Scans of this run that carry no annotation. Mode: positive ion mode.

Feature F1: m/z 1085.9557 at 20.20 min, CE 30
mz,intensity
310.308,100
340.352,71
574.277,78
591.552,83
964.068,92

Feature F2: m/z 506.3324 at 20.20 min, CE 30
mz,intensity
56.957,14
88.112,100
102.128,41
123.081,12
482.036,17
498.762,15

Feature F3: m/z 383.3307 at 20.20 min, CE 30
mz,intensity
51.051,14
88.112,21
96.944,13
187.128,15
219.769,12
277.941,13
383.331,100

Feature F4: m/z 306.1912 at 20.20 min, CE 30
mz,intensity
93.055,90
172.175,100
220.094,88
265.744,84

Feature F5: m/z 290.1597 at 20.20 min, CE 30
mz,intensity
117.876,43
169.086,88
187.977,100
198.214,44
205.988,84
260.009,43

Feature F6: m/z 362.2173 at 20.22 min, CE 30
mz,intensity
52.048,53
88.112,100
93.884,57
102.128,65
203.902,52

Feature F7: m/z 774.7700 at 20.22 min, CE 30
mz,intensity
88.112,100
100.015,12
123.022,15
198.185,13

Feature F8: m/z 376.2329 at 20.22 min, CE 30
mz,intensity
64.308,21
72.686,21
88.112,100

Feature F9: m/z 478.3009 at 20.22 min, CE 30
mz,intensity
88.112,100

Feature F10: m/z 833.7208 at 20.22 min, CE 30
mz,intensity
215.762,100
340.799,92
366.322,87
508.524,91

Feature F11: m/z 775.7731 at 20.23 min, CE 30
mz,intensity
88.112,100
89.116,21
100.110,20
107.004,22
133.828,22
184.073,38
548.925,20
692.729,21
694.134,21

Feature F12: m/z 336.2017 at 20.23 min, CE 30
mz,intensity
53.827,96
54.096,93
66.822,95
79.483,93
79.911,92
88.112,100
101.059,97
114.260,95
162.535,96

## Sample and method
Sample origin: Caenorhabditis elegans
Mass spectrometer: Thermo Orbitrap ID-X Tribrid
Study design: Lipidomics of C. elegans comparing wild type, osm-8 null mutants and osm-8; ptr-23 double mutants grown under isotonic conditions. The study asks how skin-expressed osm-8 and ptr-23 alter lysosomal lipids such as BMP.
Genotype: osm-8(dr170) mutant
Material: whole worms (day 1 adults)
Time: day 1 adult
Method: positive mode lipidomics, C18
Medium: NGM plates with OP50, 51 mM NaCl
Data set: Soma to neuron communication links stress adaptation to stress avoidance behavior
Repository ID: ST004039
